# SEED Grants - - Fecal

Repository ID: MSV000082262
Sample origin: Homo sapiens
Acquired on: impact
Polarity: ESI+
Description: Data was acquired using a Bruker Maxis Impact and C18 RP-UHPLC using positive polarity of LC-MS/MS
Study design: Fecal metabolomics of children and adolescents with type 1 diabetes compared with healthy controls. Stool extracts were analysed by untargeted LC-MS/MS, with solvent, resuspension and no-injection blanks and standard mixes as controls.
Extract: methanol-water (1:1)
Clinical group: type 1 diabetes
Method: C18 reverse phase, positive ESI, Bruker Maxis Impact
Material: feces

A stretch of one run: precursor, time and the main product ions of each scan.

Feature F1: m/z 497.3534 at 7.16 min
85.1067 = 1; 89.0654 = 4; 98.9900 = 5; 133.0943 = 6; 134.0978 = 1; 144.0870 = 2; 155.0209 = 12; 165.1013 = 2; 166.1009 = 2; 173.0314 = 1; 177.1245 = 4; 241.2326 = 2; 251.0971 = 2; 289.1780 = 1; 319.1593 = 1; 333.2082 = 2; 335.2103 = 1; 339.2427 = 2; 357.2535 = 2; 375.2210 = 1; 419.2529 = 1; 481.2960 = 1; 494.3443 = 16; 494.8459 = 13; 495.3456 = 7; 495.6563 = 1; 497.3531 = 100

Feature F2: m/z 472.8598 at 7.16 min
85.1070 = 32; 89.0652 = 81; 90.0695 = 13; 133.0943 = 100; 144.0870 = 24; 165.1020 = 42; 177.1252 = 42; 221.0573 = 17; 221.1522 = 25; 251.0952 = 22; 277.1170 = 22; 289.1852 = 20; 303.2014 = 25; 333.2080 = 27; 339.2436 = 68; 340.2468 = 22; 357.2558 = 49; 375.2717 = 13; 377.2412 = 14; 450.3152 = 31

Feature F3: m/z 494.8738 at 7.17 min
85.1059 = 17; 89.0647 = 59; 98.9909 = 32; 133.0945 = 72; 144.0856 = 23; 155.0206 = 100; 165.1007 = 17; 166.1021 = 17; 177.1241 = 43; 221.1533 = 14; 241.2331 = 20; 251.0979 = 16; 277.1123 = 12; 289.1814 = 13; 333.2112 = 18; 335.2105 = 12; 339.2427 = 17; 357.2561 = 14; 472.3281 = 13; 492.3331 = 15; 493.2778 = 20; 493.3482 = 14

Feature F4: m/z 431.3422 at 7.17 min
113.0674 = 5; 147.1262 = 4; 159.1276 = 4; 161.1434 = 13; 201.1776 = 6; 253.2118 = 30; 254.2152 = 6; 271.2238 = 100; 272.2267 = 23; 273.2370 = 4; 355.2860 = 6; 413.3327 = 16; 414.3345 = 5; 428.2998 = 15; 428.8022 = 15; 429.3474 = 43

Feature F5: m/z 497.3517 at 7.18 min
85.1061 = 1; 89.0645 = 5; 98.9893 = 2; 133.0946 = 5; 144.0865 = 2; 155.0204 = 8; 166.1015 = 1; 173.0314 = 1; 177.1232 = 4; 241.2324 = 1; 251.0983 = 1; 277.1145 = 1; 289.1815 = 1; 319.1554 = 2; 333.2083 = 2; 335.2094 = 1; 339.2407 = 1; 357.2518 = 1; 375.2192 = 1; 377.2366 = 1; 481.2937 = 1; 494.3425 = 17; 494.8446 = 12; 495.3468 = 5; 495.8435 = 1; 497.3517 = 100

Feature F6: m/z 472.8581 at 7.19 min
85.1065 = 33; 89.0647 = 87; 102.0736 = 14; 133.0939 = 100; 144.0872 = 34; 165.1016 = 23; 166.1005 = 22; 177.1235 = 60; 207.0672 = 22; 221.1531 = 17; 233.0891 = 14; 251.0948 = 34; 277.1128 = 35; 289.1811 = 27; 303.2035 = 14; 321.1422 = 15; 333.2100 = 25; 339.2429 = 27; 357.2562 = 27; 375.2261 = 15; 450.3149 = 34; 470.3182 = 15; 471.3578 = 43

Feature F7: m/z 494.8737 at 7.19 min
89.0650 = 84; 98.9900 = 25; 133.0942 = 92; 144.0854 = 18; 155.0204 = 100; 166.1019 = 22; 177.1228 = 52; 221.1520 = 17; 233.0840 = 12; 241.2312 = 17; 251.0947 = 12; 277.1119 = 17; 289.1815 = 16; 333.2104 = 29; 335.2108 = 14; 339.2451 = 12; 375.2196 = 21; 472.3317 = 12; 492.3284 = 26; 492.8306 = 13; 493.3357 = 17

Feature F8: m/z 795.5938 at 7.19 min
133.0938 = 1; 792.6468 = 1; 793.5783 = 1; 795.5939 = 100

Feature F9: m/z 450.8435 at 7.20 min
85.1073 = 21; 87.0494 = 15; 89.0651 = 75; 133.0950 = 100; 144.0856 = 20; 151.0853 = 25; 177.1228 = 58; 193.0265 = 19; 207.0678 = 60; 218.1128 = 18; 233.0855 = 35; 240.1283 = 16; 251.0960 = 55; 277.1128 = 46; 289.1783 = 16; 303.1305 = 17; 321.1410 = 24; 333.2059 = 16; 365.1721 = 17; 375.2264 = 15; 377.2361 = 13; 409.1991 = 15; 428.3010 = 45; 428.8029 = 26

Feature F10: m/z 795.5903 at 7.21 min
133.0941 = 1; 793.5788 = 1; 795.5906 = 100

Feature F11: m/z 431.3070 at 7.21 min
89.0637 = 7; 113.0666 = 6; 133.0933 = 8; 145.1100 = 4; 147.1254 = 4; 157.1105 = 4; 159.1268 = 4; 161.1421 = 17; 165.1012 = 4; 201.1759 = 7; 207.0657 = 9; 233.0832 = 6; 251.0946 = 13; 253.2095 = 22; 254.2128 = 4; 255.2248 = 12; 271.2221 = 90; 272.2260 = 22; 273.2368 = 24; 277.1122 = 12; 303.1288 = 4; 303.2047 = 7; 321.1382 = 5; 355.2839 = 5; 365.1710 = 4; 406.2838 = 8; 406.7824 = 4; 413.3300 = 11; 414.3299 = 5; 415.3438 = 4; 428.2966 = 76; 428.7466 = 3; 428.7991 = 65; 429.3438 = 100; 429.8009 = 7; 431.3055 = 90

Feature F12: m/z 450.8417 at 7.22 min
71.0907 = 21; 89.0643 = 80; 133.0936 = 100; 151.0845 = 22; 163.0395 = 15; 177.1225 = 67; 189.0563 = 32; 207.0668 = 38; 218.1140 = 25; 221.1517 = 21; 225.0800 = 17; 233.0835 = 53; 251.0944 = 56; 274.1974 = 27; 274.6965 = 21; 277.1137 = 67; 289.1790 = 30; 296.2128 = 16; 321.1416 = 30; 333.2085 = 23; 359.2030 = 15; 375.2243 = 19; 419.2497 = 19; 428.2985 = 55; 428.7973 = 27; 437.2639 = 16

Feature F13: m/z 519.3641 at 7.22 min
85.1059 = 1; 89.0649 = 3; 133.0932 = 5; 144.0853 = 2; 166.1007 = 2; 177.1232 = 3; 289.1799 = 2; 333.2090 = 2; 516.3553 = 15; 516.8578 = 9; 517.4015 = 38; 517.8610 = 1; 519.3645 = 100

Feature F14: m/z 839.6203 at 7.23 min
89.0644 = 1; 133.0943 = 1; 835.6703 = 1; 836.6696 = 1; 837.6039 = 1; 839.6198 = 100

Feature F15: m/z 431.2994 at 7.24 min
89.0631 = 8; 133.0917 = 7; 161.1396 = 5; 163.0335 = 4; 165.0994 = 3; 189.0526 = 3; 207.0630 = 9; 227.1141 = 4; 233.0794 = 8; 251.0918 = 14; 253.2067 = 5; 255.2209 = 7; 271.2176 = 10; 273.2341 = 11; 277.1072 = 10; 321.1366 = 5; 406.2765 = 8; 406.7747 = 6; 413.3212 = 5; 428.2917 = 84; 428.7919 = 76; 429.3376 = 100; 429.7972 = 5; 431.2992 = 59

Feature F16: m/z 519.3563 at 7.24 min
85.1053 = 1; 89.0634 = 4; 133.0914 = 5; 144.0827 = 1; 166.0987 = 1; 177.1203 = 3; 221.1484 = 1; 251.0900 = 1; 277.1084 = 1; 289.1749 = 1; 333.2011 = 2; 375.2146 = 1; 377.2285 = 1; 419.2442 = 1; 494.3328 = 1; 494.8328 = 1; 516.3472 = 15; 516.8483 = 9; 517.3508 = 6; 517.3936 = 21; 517.8476 = 1; 519.3556 = 100

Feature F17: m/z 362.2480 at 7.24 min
100.9932 = 2; 105.0374 = 4; 139.0572 = 3; 161.0726 = 5; 163.0353 = 7; 163.0831 = 4; 181.0458 = 3; 183.0857 = 6; 189.0515 = 7; 196.0933 = 2; 205.0987 = 3; 207.0628 = 15; 225.0741 = 2; 227.1143 = 4; 233.0803 = 14; 234.0797 = 2; 249.0769 = 2; 249.1295 = 4; 251.0916 = 26; 252.0980 = 3; 252.1788 = 2; 259.0914 = 2; 271.1435 = 4; 274.1917 = 2; 277.1071 = 14; 295.1206 = 2; 296.2074 = 2; 303.1268 = 3; 318.2204 = 2; 318.7172 = 2; 321.1356 = 10; 322.1384 = 2; 340.2357 = 15; 340.7390 = 4; 347.1562 = 2; 362.2488 = 100

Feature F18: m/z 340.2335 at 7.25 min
105.0378 = 13; 119.0066 = 2; 139.0561 = 3; 145.0235 = 5; 148.0634 = 2; 161.0737 = 9; 163.0343 = 13; 163.0826 = 15; 174.0790 = 2; 181.0462 = 7; 183.0852 = 6; 189.0511 = 8; 196.0936 = 3; 205.0992 = 7; 207.0629 = 22; 221.0804 = 2; 225.0746 = 7; 227.1145 = 4; 233.0803 = 15; 234.0821 = 2; 249.1312 = 4; 251.0916 = 27; 252.0930 = 4; 259.0943 = 2; 268.3112 = 2; 274.1919 = 3; 275.2030 = 2; 277.1083 = 20; 278.1123 = 3; 295.1169 = 3; 303.1253 = 3; 318.2206 = 13; 318.7240 = 5; 321.1355 = 10; 338.1239 = 2; 340.2339 = 100

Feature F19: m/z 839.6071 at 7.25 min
89.0633 = 1; 133.0910 = 1; 177.1201 = 1; 835.6510 = 1; 836.6607 = 1; 837.5908 = 2; 839.6061 = 100

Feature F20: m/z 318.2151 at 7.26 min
100.9959 = 2; 105.0379 = 6; 106.0376 = 2; 119.0038 = 3; 137.0162 = 3; 139.0556 = 4; 145.0229 = 5; 149.0641 = 11; 150.0664 = 9; 161.0699 = 11; 163.0317 = 13; 165.0936 = 4; 181.0423 = 8; 183.0844 = 13; 189.0483 = 8; 204.0897 = 2; 205.0975 = 12; 207.0593 = 25; 225.0706 = 5; 227.1113 = 7; 231.0605 = 2; 233.0773 = 20; 251.0876 = 46; 252.0885 = 2; 259.0907 = 3; 274.1898 = 3; 275.1963 = 2; 277.1042 = 23; 278.1021 = 2; 289.1353 = 2; 295.1166 = 4; 296.2011 = 10; 296.7003 = 2; 301.2219 = 2; 303.1229 = 4; 318.2155 = 100

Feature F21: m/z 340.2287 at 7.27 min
95.0881 = 3; 105.0352 = 14; 119.0049 = 4; 139.0523 = 4; 148.0638 = 2; 161.0697 = 10; 163.0319 = 10; 163.0800 = 14; 181.0448 = 7; 183.0833 = 8; 189.0490 = 10; 196.0946 = 2; 205.0972 = 7; 207.0600 = 26; 218.1071 = 2; 225.0723 = 5; 227.1081 = 3; 233.0763 = 15; 249.1255 = 3; 251.0875 = 36; 259.0972 = 3; 268.3089 = 2; 274.1909 = 3; 277.1032 = 19; 278.1060 = 3; 280.2719 = 2; 295.1147 = 3; 298.2857 = 6; 301.2146 = 2; 303.1211 = 4; 318.2170 = 11; 319.2234 = 2; 321.1313 = 14; 322.1362 = 3; 338.1170 = 4; 340.2301 = 100

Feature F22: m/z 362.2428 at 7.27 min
89.0613 = 2; 105.0364 = 4; 139.0550 = 2; 145.0194 = 2; 161.0716 = 8; 163.0323 = 7; 163.0792 = 6; 181.0433 = 5; 183.0829 = 6; 189.0504 = 6; 196.0919 = 2; 205.0953 = 5; 207.0601 = 22; 208.0638 = 2; 225.0695 = 3; 227.1123 = 5; 233.0757 = 19; 251.0883 = 24; 252.0924 = 3; 259.0936 = 2; 271.1371 = 3; 274.1873 = 4; 277.1043 = 17; 278.1035 = 2; 295.1138 = 2; 301.2201 = 2; 303.1183 = 2; 318.2182 = 2; 319.2215 = 2; 321.1305 = 8; 340.2289 = 12; 340.7311 = 6; 341.2310 = 2; 345.2414 = 2; 347.1454 = 2; 362.2430 = 100

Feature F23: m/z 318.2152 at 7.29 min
100.9961 = 3; 105.0359 = 6; 106.0406 = 3; 119.0044 = 4; 123.1198 = 2; 139.0561 = 3; 141.1305 = 5; 145.0224 = 5; 149.0635 = 11; 150.0671 = 9; 161.0708 = 17; 163.0321 = 12; 181.0436 = 8; 183.0820 = 10; 189.0489 = 8; 205.0963 = 13; 207.0601 = 27; 208.0625 = 3; 225.0707 = 8; 227.1107 = 10; 233.0747 = 21; 234.0797 = 2; 251.0869 = 33; 252.0922 = 3; 252.1722 = 2; 255.0824 = 2; 259.0910 = 3; 275.1979 = 3; 277.1049 = 25; 278.1053 = 2; 295.1158 = 4; 296.2014 = 14; 296.7051 = 3; 301.2087 = 3; 303.1296 = 2; 318.2153 = 100

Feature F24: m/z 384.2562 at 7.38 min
89.0619 = 2; 145.0203 = 4; 161.0676 = 2; 163.0327 = 4; 181.0430 = 4; 183.0847 = 4; 189.0478 = 5; 196.0911 = 2; 205.0997 = 3; 207.0594 = 14; 225.0668 = 2; 227.1091 = 2; 233.0765 = 12; 234.0786 = 2; 249.1191 = 1; 251.0871 = 20; 252.0901 = 2; 259.0926 = 2; 271.1378 = 3; 274.1852 = 2; 277.1022 = 11; 278.1062 = 3; 293.1515 = 5; 295.1159 = 2; 303.1194 = 4; 321.1309 = 8; 322.1311 = 2; 340.2275 = 3; 345.2381 = 2; 355.2295 = 10; 361.2460 = 2; 362.2412 = 12; 362.7486 = 7; 365.1608 = 4; 373.2357 = 7; 384.2560 = 100

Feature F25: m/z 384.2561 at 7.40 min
145.0210 = 2; 161.0682 = 7; 163.0330 = 4; 174.0779 = 3; 181.0435 = 7; 183.0844 = 4; 189.0484 = 5; 196.0863 = 2; 205.0962 = 3; 207.0608 = 12; 225.0722 = 3; 227.1081 = 2; 228.9873 = 2; 233.0758 = 10; 234.0778 = 2; 249.1281 = 2; 251.0866 = 20; 259.0935 = 2; 271.1400 = 4; 275.1962 = 2; 277.1045 = 18; 278.1093 = 2; 293.1538 = 8; 295.1165 = 2; 296.2049 = 2; 321.1286 = 6; 322.1342 = 2; 337.2129 = 3; 340.2281 = 2; 355.2246 = 6; 362.2405 = 8; 362.7457 = 4; 363.2446 = 3; 365.1598 = 4; 373.2395 = 2; 384.2569 = 100

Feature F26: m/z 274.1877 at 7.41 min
100.9918 = 7; 119.0052 = 9; 126.0478 = 10; 136.9329 = 11; 139.0549 = 11; 145.0217 = 16; 145.9970 = 8; 154.9459 = 10; 161.0694 = 40; 163.0321 = 24; 164.9670 = 8; 172.9561 = 12; 174.9511 = 18; 181.0434 = 17; 182.9778 = 8; 183.0826 = 22; 189.0480 = 16; 190.9680 = 8; 192.9628 = 47; 200.9871 = 11; 207.0596 = 41; 208.9588 = 16; 210.9737 = 65; 225.0675 = 10; 226.9706 = 16; 228.9849 = 100; 233.0749 = 26; 239.0438 = 13; 244.9801 = 11; 246.9982 = 9; 249.0266 = 9; 251.0870 = 26; 254.9676 = 8; 257.0522 = 24; 267.0373 = 20; 274.1876 = 36

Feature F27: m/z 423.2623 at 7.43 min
134.9879 = 11; 152.9990 = 45; 162.9837 = 34; 180.9947 = 100; 181.9982 = 4; 199.0056 = 14; 237.0592 = 4

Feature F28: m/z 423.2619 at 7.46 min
134.9878 = 12; 152.9990 = 44; 162.9838 = 33; 180.9948 = 100; 181.9982 = 5; 199.0056 = 15; 237.0594 = 5

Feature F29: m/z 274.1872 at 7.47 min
100.9936 = 6; 118.9233 = 9; 136.9346 = 13; 139.0565 = 9; 145.9962 = 10; 148.0603 = 9; 154.9454 = 12; 161.0703 = 28; 163.0325 = 20; 164.9666 = 7; 172.9566 = 10; 174.9515 = 20; 181.0428 = 16; 182.9768 = 6; 183.0832 = 19; 189.0498 = 12; 190.9470 = 6; 190.9688 = 9; 192.9627 = 41; 200.9889 = 10; 207.0591 = 34; 208.9581 = 11; 210.9736 = 67; 221.0292 = 7; 225.0693 = 8; 226.9689 = 25; 228.9855 = 100; 233.0765 = 13; 239.0438 = 9; 244.9801 = 11; 246.9968 = 14; 251.0874 = 25; 254.9648 = 7; 257.0532 = 32; 267.0383 = 19; 274.1877 = 21

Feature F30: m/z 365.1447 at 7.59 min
109.1056 = 5; 113.0364 = 4; 163.0324 = 5; 181.0410 = 8; 189.0531 = 6; 195.1390 = 10; 207.0606 = 14; 233.0726 = 7; 243.1025 = 6; 271.1343 = 4; 275.1975 = 5; 277.1016 = 7; 321.2377 = 8; 337.2117 = 10; 339.2455 = 5; 362.2389 = 6; 362.7436 = 14; 363.2520 = 5; 365.1444 = 100

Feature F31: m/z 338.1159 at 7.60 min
81.0732 = 17; 95.0877 = 15; 131.0045 = 34; 133.1044 = 15; 149.0158 = 37; 189.0508 = 19; 207.0605 = 23; 217.0791 = 20; 251.0862 = 35; 261.0811 = 17; 277.1062 = 21; 335.2001 = 19; 338.1132 = 100

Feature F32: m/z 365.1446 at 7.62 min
67.0583 = 5; 93.0730 = 4; 105.0368 = 9; 145.0207 = 6; 149.0107 = 5; 163.0328 = 5; 207.0547 = 13; 208.0807 = 4; 243.1021 = 6; 277.1052 = 8; 303.2155 = 5; 317.1871 = 25; 318.1918 = 5; 319.1913 = 4; 321.2364 = 14; 335.1965 = 30; 336.2022 = 10; 337.2111 = 7; 339.2500 = 6; 340.2522 = 6; 356.2340 = 4; 362.2435 = 7; 362.7409 = 9; 363.2326 = 4; 365.1451 = 100

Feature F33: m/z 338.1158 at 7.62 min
81.0721 = 14; 95.0882 = 25; 98.9782 = 13; 131.0051 = 48; 135.1199 = 12; 149.0156 = 51; 167.0292 = 16; 181.0430 = 22; 207.0604 = 13; 227.1138 = 20; 249.1230 = 14; 251.0892 = 21; 317.1855 = 26; 319.2022 = 19; 335.2001 = 29; 336.1974 = 24; 338.1152 = 100

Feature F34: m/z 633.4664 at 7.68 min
261.1154 = 2; 262.1184 = 1; 337.2366 = 1; 409.1345 = 1; 410.1377 = 2; 411.1377 = 1; 508.2135 = 1; 630.2523 = 10; 630.4318 = 1; 631.2548 = 3; 631.4557 = 3; 633.4668 = 100

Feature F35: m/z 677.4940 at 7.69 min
337.1124 = 8; 338.1151 = 2; 365.1444 = 16; 366.1474 = 4; 674.4626 = 1; 675.4510 = 2; 675.4791 = 2; 677.4953 = 100

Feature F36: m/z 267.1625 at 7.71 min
215.0299 = 5; 249.1545 = 25; 250.1543 = 7; 265.1438 = 11; 267.1621 = 100

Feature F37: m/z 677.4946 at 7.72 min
337.1133 = 9; 338.1168 = 2; 365.1436 = 16; 366.1469 = 4; 674.4810 = 1; 675.4478 = 2; 677.4952 = 100

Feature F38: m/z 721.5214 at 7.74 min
717.9603 = 1; 718.4600 = 1; 719.4581 = 1; 719.4919 = 1; 721.5223 = 100

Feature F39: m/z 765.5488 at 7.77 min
133.0899 = 1; 337.1149 = 4; 338.1117 = 1; 365.1462 = 1; 449.2637 = 2; 450.2613 = 1; 451.2767 = 11; 452.2804 = 3; 761.5108 = 1; 762.4891 = 2; 763.5084 = 3; 763.9863 = 1; 765.5495 = 100

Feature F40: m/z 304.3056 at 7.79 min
80.0514 = 18; 149.1359 = 5; 205.0928 = 8; 207.0572 = 6; 251.0851 = 9; 304.3074 = 100
